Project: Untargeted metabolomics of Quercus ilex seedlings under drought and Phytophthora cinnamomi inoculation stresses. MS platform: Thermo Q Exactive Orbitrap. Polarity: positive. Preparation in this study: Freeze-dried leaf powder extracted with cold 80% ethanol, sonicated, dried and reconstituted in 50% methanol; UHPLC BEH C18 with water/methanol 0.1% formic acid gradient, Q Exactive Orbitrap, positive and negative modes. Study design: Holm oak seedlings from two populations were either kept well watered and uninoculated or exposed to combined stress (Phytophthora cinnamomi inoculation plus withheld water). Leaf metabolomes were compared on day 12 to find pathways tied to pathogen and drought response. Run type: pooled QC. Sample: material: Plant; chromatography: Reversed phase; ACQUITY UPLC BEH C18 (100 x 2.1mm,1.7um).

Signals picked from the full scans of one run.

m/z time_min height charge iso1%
85.028 0.04 1.3e6 - -
116.986 0.05 2.6e6 - -
116.986 0.12 2.9e6 - -
120.966 0.16 1.4e6 - -
134.996 0.29 1.5e6 - -
118.086 0.32 6.4e6 1 6
104.963 0.36 3.6e6 - -
161.969 0.36 3.2e6 - -
175.985 0.36 2.6e6 - -
167.971 0.36 2.4e6 - -
118.979 0.36 1.7e6 - -
116.972 0.36 1.6e6 - -
186.981 0.36 1.3e6 - -
191.972 0.36 4.2e6 - -
196.003 0.36 3.8e6 - -
132.958 0.36 3.4e6 - -
184.985 0.36 3.3e6 - -
141.958 0.36 2.8e6 - -
150.969 0.36 2.3e6 - -
164.984 0.36 1.5e6 - -
205.987 0.36 1.3e6 - -
190.989 0.37 1.6e6 - -
198.985 0.38 1.2e7 - -
184.969 0.38 1.0e7 1 12
121.007 0.38 9.9e6 - -
139.018 0.38 6.7e6 - -
93.012 0.38 4.5e6 - -
153.033 0.38 4.3e6 - -
167.013 0.38 3.6e6 - -
112.005 0.38 2.7e6 - -
185.006 0.38 2.1e6 - -
181.028 0.38 2.1e6 - -
163.018 0.38 2.0e6 - -
156.974 0.38 1.9e6 - -
135.023 0.38 1.9e6 - -
207.985 0.38 1.3e6 - -
125.986 0.38 1.1e7 - -
284.970 0.38 4.2e6 1 25
216.995 0.38 3.8e6 - -
170.990 0.38 3.6e6 - -
166.959 0.38 1.4e6 - -
135.038 0.39 1.1e7 1 11
270.954 0.39 3.1e6 - -
192.977 0.39 3.1e6 - -
235.946 0.39 1.6e6 - -
107.007 0.39 6.6e6 1 12
206.993 0.39 4.7e6 - -
106.963 0.39 2.7e6 - -
261.045 0.39 1.8e6 - -
288.947 0.39 1.4e6 - -
124.014 0.40 1.0e7 1 12
129.003 0.40 7.3e6 - -
245.941 0.40 6.1e6 1 24
70.979 0.40 6.1e6 - -
107.037 0.40 5.0e6 - -
173.066 0.40 4.3e6 - -
92.025 0.40 4.0e6 - -
162.030 0.40 2.9e6 - -
144.981 0.40 2.7e6 - -
166.061 0.40 2.6e6 - -
314.953 0.40 2.6e6 - -
152.036 0.40 2.5e6 - -
139.033 0.40 2.5e6 - -
468.913 0.40 1.9e6 - -
272.952 0.40 1.8e6 - -
260.994 0.40 1.8e6 - -
289.957 0.40 1.6e6 - -
220.972 0.40 1.4e6 - -
250.974 0.40 1.4e6 - -
176.970 0.40 1.4e6 - -
256.929 0.40 1.3e6 - -
258.928 0.40 1.3e6 - -
100.024 0.40 1.2e7 - -
286.958 0.40 1.2e7 - -
268.947 0.40 7.1e6 - -
82.014 0.40 6.8e6 - -
159.050 0.40 6.1e6 1 13
400.938 0.40 5.8e6 - -
109.034 0.40 5.5e6 - -
231.926 0.40 5.2e6 - -
287.959 0.40 5.0e6 - -
288.955 0.40 4.7e6 - -
414.954 0.40 3.9e6 - -
172.988 0.40 3.8e6 - -
174.024 0.40 3.6e6 - -
402.935 0.40 3.3e6 1 37
249.045 0.40 2.9e6 - -
269.948 0.40 2.6e6 - -
270.945 0.40 2.5e6 - -
156.050 0.40 2.5e6 - -
384.925 0.40 2.5e6 - -
383.928 0.40 2.4e6 - -
171.991 0.40 2.3e6 - -
239.966 0.40 2.1e6 - -
155.029 0.40 2.1e6 - -
157.015 0.40 1.9e6 - -
77.008 0.40 1.8e6 - -
512.885 0.40 1.7e6 - -
332.963 0.40 1.7e6 - -
312.920 0.40 1.6e6 - -
